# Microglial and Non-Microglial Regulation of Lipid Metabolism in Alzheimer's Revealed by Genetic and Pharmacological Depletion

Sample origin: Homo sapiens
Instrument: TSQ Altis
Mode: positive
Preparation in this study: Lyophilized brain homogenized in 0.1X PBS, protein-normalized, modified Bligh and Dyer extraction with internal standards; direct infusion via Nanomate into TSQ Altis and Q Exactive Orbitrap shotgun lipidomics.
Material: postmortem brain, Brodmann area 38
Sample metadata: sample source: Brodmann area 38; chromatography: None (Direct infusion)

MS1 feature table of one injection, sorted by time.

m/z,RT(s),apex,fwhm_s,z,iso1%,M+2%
892.9,38,3.1e5,309,-,-,-
642.3,38,3.0e5,28,-,-,-
949.2,38,2.7e5,5,-,-,-
649.0,38,2.6e5,38,-,-,-
867.3,38,2.5e5,48,-,-,-
958.8,38,2.4e5,16,-,-,-
827.7,39,4.6e5,15,-,-,-
622.6,39,4.6e5,8,-,-,-
828.7,39,4.1e5,35,-,-,-
935.4,39,3.3e5,15,-,-,-
655.4,39,2.9e5,34,-,-,-
974.8,39,2.6e5,280,-,-,-
904.6,39,2.5e5,18,-,-,-
856.7,40,5.0e5,10,1,55,-
750.3,40,3.9e5,18,-,-,-
845.7,40,3.8e5,25,-,-,-
674.7,40,3.4e5,8,-,-,-
822.2,40,3.3e5,5,-,-,-
866.4,40,2.7e5,19,-,-,-
634.7,40,2.7e5,29,-,-,-
944.7,41,5.8e5,12,-,-,-
807.0,41,4.4e5,9,-,-,-
632.6,41,3.9e5,27,-,-,-
805.3,41,3.7e5,9,-,-,-
887.4,41,3.0e5,25,-,-,-
665.0,41,2.8e5,15,-,-,-
560.2,41,2.8e5,42,-,-,-
686.5,41,2.7e5,16,-,-,-
666.8,41,2.5e5,262,-,-,-
951.9,41,2.5e5,40,1,89,-
644.4,41,2.5e5,22,-,-,-
972.2,42,3.5e5,275,1,93,-
730.9,42,3.3e5,17,-,-,-
879.8,42,3.1e5,33,-,-,-
905.8,42,2.9e5,293,-,-,-
934.4,42,2.8e5,10,-,-,-
911.4,42,2.7e5,263,-,-,-
940.0,42,2.5e5,11,-,-,-
951.0,42,2.4e5,5,-,-,-
687.8,43,4.5e5,7,-,-,-
831.7,43,4.4e5,23,-,-,-
709.1,43,4.3e5,15,1,64,-
810.8,43,4.3e5,12,-,-,-
688.7,43,4.2e5,23,-,-,-
998.9,43,3.5e5,13,-,-,-
913.5,43,3.4e5,11,-,-,-
915.9,43,3.3e5,20,-,-,-
562.5,43,3.2e5,23,-,-,-
706.5,43,3.0e5,310,-,-,-
613.6,43,3.0e5,264,-,-,-
859.8,43,2.9e5,282,-,-,-
925.5,43,2.7e5,270,-,-,-
656.6,43,2.4e5,9,-,-,-
763.3,44,3.8e5,7,-,-,-
646.5,44,3.3e5,9,-,-,-
960.8,44,2.9e5,5,-,-,-
995.5,44,2.7e5,265,-,-,-
530.1,45,3.8e5,8,-,-,-
692.2,45,3.3e5,13,-,-,-
885.8,45,3.2e5,284,1,79,-
718.7,45,3.2e5,54,-,-,-
631.8,45,3.2e5,9,-,-,-
862.0,45,3.1e5,17,-,-,-
962.0,45,3.0e5,325,-,-,-
890.7,45,2.9e5,272,-,-,-
906.9,45,2.7e5,14,-,-,-
969.1,45,2.6e5,26,-,-,-
717.4,45,2.5e5,279,-,-,-
888.3,45,2.4e5,16,-,-,-
512.1,45,2.4e5,11,-,-,-
868.5,46,3.0e5,34,1,88,-
839.7,46,3.0e5,23,-,-,-
895.3,46,2.8e5,8,-,-,-
677.2,46,2.5e5,266,-,-,-
512.3,47,5.7e5,9,-,-,-
653.8,47,3.8e5,3,-,-,-
747.1,47,3.6e5,27,-,-,-
896.8,47,3.1e5,18,-,-,-
902.0,47,3.0e5,7,-,-,-
595.0,47,3.0e5,8,-,-,-
661.8,47,2.8e5,25,-,-,-
915.5,47,2.7e5,14,-,-,-
959.1,47,2.7e5,260,-,-,-
924.5,47,2.6e5,278,-,-,-
909.7,47,2.5e5,344,-,-,-
884.1,47,2.5e5,25,-,-,-
723.8,48,6.1e5,4,-,-,-
779.4,48,5.0e5,268,-,-,-
521.2,48,5.0e5,4,-,-,-
848.4,48,4.9e5,9,-,-,-
865.3,48,2.6e5,284,-,-,-
979.3,48,2.5e5,285,-,-,-
676.3,48,2.5e5,19,-,-,-
702.7,48,2.5e5,23,-,-,-
991.6,48,2.4e5,16,-,-,-
826.5,49,5.9e5,10,-,-,-
957.3,49,4.2e5,10,-,-,-
713.9,49,3.6e5,16,-,-,-
599.3,49,3.1e5,34,-,-,-
629.5,49,2.8e5,281,-,-,-
